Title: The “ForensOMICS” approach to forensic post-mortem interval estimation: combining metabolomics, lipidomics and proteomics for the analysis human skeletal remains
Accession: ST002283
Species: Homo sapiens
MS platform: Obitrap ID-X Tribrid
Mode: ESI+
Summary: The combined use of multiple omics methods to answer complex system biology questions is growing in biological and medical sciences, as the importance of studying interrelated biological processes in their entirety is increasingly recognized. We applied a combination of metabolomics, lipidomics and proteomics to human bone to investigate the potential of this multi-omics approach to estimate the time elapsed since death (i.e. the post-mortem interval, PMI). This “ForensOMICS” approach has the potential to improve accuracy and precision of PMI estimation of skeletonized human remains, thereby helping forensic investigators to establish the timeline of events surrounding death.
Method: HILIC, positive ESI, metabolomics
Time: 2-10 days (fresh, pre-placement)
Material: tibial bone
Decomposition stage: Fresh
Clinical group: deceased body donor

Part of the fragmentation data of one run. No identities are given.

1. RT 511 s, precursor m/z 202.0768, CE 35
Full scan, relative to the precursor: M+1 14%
60.4651 3
60.8706 4
71.8103 3
86.4698 3
87.4814 4
90.9164 4
101.2095 3
142.3391 3
144.1013 6
173.4586 27
202.0769 100

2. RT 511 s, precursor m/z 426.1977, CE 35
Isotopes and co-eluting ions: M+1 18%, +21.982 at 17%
70.0647 73
111.0252 26
127.0636 28
134.8212 27
134.9887 26
143.0666 28
155.0805 35
173.0911 32
176.0388 28
183.0755 100
254.1127 98
311.1335 39

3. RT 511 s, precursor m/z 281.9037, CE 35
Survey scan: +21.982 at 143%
73.8929 75
81.0256 73
89.0907 75
90.9761 100
198.1545 74

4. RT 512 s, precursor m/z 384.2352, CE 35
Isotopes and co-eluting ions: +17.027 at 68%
98.0595 41
102.0720 19
105.0859 18
117.0906 23
120.0579 18
126.0543 25
150.8044 19
151.8551 19
212.9668 17
384.2347 100

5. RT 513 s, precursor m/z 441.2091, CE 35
70.0648 100
145.8675 70
148.8883 82
194.0339 91
247.9576 80
263.7399 82
304.7459 79

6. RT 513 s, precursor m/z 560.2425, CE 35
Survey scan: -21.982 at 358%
110.0554 4
153.8756 3
270.1441 4
295.3074 5
361.1481 5
387.2455 4
418.1685 6
459.8707 4
463.8024 5
560.2422 100

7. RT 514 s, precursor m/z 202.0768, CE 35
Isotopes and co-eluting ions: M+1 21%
73.9710 3
84.0804 5
102.0908 4
202.0768 100

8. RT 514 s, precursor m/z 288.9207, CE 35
57.0695 64
90.9761 100
98.9301 27
119.0373 30
153.0674 31
165.1705 26
171.1371 87
220.9330 29
276.8559 30

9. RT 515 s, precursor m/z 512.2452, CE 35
70.0648 100
89.0593 38
168.8582 33
187.9786 34
242.0118 32
260.0491 35
305.0663 30
327.2000 32
367.1602 48
424.1819 41
427.0528 32
469.7249 36
491.0395 33

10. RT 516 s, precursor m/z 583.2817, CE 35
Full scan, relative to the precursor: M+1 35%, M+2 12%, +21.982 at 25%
89.8839 13
91.9160 11
119.1153 11
126.9153 12
164.9338 11
268.1284 26
282.2781 18
296.1227 88
307.0845 12
367.1606 100
369.3161 11
394.7989 11
424.1816 97
458.2962 14
464.2071 11
466.7710 12
495.2184 88
566.2570 16

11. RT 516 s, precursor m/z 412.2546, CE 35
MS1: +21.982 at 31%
69.0555 38
79.8870 35
81.0499 44
83.0313 36
87.0434 58
101.0490 41
129.1016 68
152.1287 43
165.0348 42
189.9945 44
226.7536 40
242.1489 100
244.2996 43
297.3332 39
348.2064 37

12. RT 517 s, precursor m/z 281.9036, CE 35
74.0573 55
90.9762 100
203.1287 49

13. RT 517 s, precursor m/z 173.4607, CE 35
61.0924 82
63.0591 93
103.9442 100
104.0513 92
130.0497 93

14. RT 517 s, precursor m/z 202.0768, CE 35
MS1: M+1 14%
62.8904 3
65.0338 3
79.9090 3
84.0804 6
102.0907 4
128.9890 3
129.1016 7
202.0768 100

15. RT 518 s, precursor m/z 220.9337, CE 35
53.4761 13
63.1456 14
83.7774 14
90.9762 32
92.3472 16
94.0643 14
122.5779 15
173.4544 21
173.4633 100

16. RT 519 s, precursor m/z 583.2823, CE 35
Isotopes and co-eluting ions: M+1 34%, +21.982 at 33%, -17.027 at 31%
89.0594 34
92.8869 21
211.9191 23
236.9097 24
296.1234 67
332.2487 22
391.3065 24
424.1817 100
433.8831 25
470.7111 26
495.2185 62
555.7158 24

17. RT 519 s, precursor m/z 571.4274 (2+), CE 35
107.0237 43
110.3131 48
114.6243 36
116.9904 35
117.0905 47
128.3440 45
130.6296 55
133.0852 96
134.8534 39
138.1756 44
147.2886 44
147.3410 60
147.3502 80
147.3594 100
147.3687 87
147.3780 70
151.8727 41
162.0017 49
173.4567 53
173.4632 73
178.9404 64
185.1458 47
241.0840 58
258.4196 60
261.6071 64
264.4165 62
354.2956 65
403.4197 57
1018.3894 62

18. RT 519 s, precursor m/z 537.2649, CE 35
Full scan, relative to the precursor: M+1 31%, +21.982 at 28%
89.0592 44
181.2113 31
242.1494 42
268.1280 47
282.2776 58
296.1224 50
311.0745 32
339.2015 100
398.7744 28
466.1918 38
505.7428 32
519.2545 42
537.2644 42

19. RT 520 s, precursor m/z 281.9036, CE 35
65.6516 40
67.0932 37
67.6838 35
75.7073 35
90.9760 50
111.7373 38
113.7087 41
115.3572 43
173.4558 99
173.4651 100
175.3450 38
184.9697 42

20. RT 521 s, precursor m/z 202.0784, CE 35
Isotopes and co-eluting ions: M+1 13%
62.0387 3
62.9272 3
92.1041 3
100.9837 3
135.8185 3
156.8673 3
202.0769 100

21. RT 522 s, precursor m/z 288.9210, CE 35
57.0695 100
90.9761 94
94.0737 33
126.0746 36
139.0233 32
144.0872 34
150.0581 37
171.1370 51

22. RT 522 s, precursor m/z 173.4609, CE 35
51.5994 29
60.4241 26
68.2976 27
80.6670 27
173.4603 100

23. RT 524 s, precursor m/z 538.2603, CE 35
73.0280 28
89.0591 56
98.0594 52
100.9384 28
101.0893 26
131.0805 33
133.0851 31
203.2206 31
211.1066 38
228.1334 85
239.1019 50
243.1444 69
296.1229 100
360.3060 29
393.1757 51
479.2448 29

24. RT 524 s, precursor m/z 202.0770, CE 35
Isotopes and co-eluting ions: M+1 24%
58.0570 3
64.0338 3
161.9456 3
190.0153 3
202.0768 100

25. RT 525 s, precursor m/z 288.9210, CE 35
57.0695 100
90.9761 99
128.8536 26
130.0629 34
136.1274 31
171.1371 55
242.1535 27

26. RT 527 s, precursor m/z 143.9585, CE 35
58.0649 50
98.0959 100
98.9454 48
135.0372 54
137.1443 47

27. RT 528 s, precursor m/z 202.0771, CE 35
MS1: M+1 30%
54.3535 4
58.1416 3
60.7837 3
61.6044 3
65.6803 3
70.1404 4
74.5357 3
74.9631 3
99.2103 3
105.2538 3
173.4562 12
173.4653 8
202.0769 100

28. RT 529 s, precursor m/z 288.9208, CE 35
57.0695 82
90.9761 100
153.0877 31
154.1897 25
171.1372 91
188.8925 30
220.9339 47

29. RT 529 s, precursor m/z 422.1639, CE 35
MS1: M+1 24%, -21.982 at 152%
69.0180 8
79.8806 8
84.9128 9
129.1205 9
258.2953 9
274.2242 9
325.8737 13
328.7826 8
404.1542 11
422.1637 100

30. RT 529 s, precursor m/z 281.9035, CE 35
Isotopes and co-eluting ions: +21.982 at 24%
68.0789 55
75.0496 60
87.0436 90
90.9763 100
95.0548 62
154.0807 66

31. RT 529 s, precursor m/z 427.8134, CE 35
66.0771 80
126.1122 97
141.0307 73
144.8766 82
180.8677 100
196.0801 79
267.2324 85
278.2798 93
357.2449 92

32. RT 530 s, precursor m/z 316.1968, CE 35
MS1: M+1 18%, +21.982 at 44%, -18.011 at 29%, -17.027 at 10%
72.0804 100
79.9967 34
90.0053 38
157.0965 87
200.1020 56
205.9677 45
228.1332 87

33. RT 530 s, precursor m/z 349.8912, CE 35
89.0485 22
90.9761 100
250.9288 19
252.0451 23
275.2063 20

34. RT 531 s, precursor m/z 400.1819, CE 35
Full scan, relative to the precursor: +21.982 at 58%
70.0647 100
112.8440 42
144.0638 40
152.1077 48
246.7677 47
316.0682 47
379.8539 42

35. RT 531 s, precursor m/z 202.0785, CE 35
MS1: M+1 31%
71.8807 4
85.0645 4
108.9914 3
202.0768 100

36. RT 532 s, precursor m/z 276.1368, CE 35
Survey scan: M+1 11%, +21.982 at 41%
56.0492 60
72.0804 78
74.0595 100
79.0269 28
129.1016 93
152.8474 36
212.1386 68

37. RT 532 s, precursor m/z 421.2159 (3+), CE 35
116.5184 6
121.3902 6
132.0850 7
133.0506 7
159.1785 7
167.9066 7
171.0721 7
173.4545 17
173.4637 36
177.1003 7
179.3646 9
184.3808 10
235.4524 8
252.9771 8
266.9801 9
282.2442 8
308.1189 9
325.8728 9
421.2159 100
512.7408 9
546.2737 9
608.5516 9
630.4037 10
873.5096 9
1190.6936 9

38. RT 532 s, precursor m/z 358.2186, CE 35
70.0647 23
112.0865 14
174.1119 13
284.2587 15
358.2189 100

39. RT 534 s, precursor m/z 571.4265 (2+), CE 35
107.8683 16
110.2512 16
110.8928 17
112.8172 19
113.4820 16
118.8798 17
121.9827 19
126.3988 17
128.8566 19
133.0850 54
135.1260 20
141.7512 21
155.8452 21
159.2406 21
173.4546 44
173.4636 100
203.0993 26
203.4156 25
217.7675 27
236.2260 34
247.3992 23
264.1510 27
434.0122 30
679.5726 30
713.2500 29

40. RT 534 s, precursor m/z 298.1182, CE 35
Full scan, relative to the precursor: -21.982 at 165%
60.4373 36
83.5255 33
87.0437 74
93.9704 30
123.7676 33
126.6365 33
147.3278 33
147.3372 34
147.3458 52
147.3557 100
147.3647 62
147.3740 49
147.4011 34
173.4579 68
174.6660 38
191.6550 34
234.1205 45
262.3832 40
266.5394 36
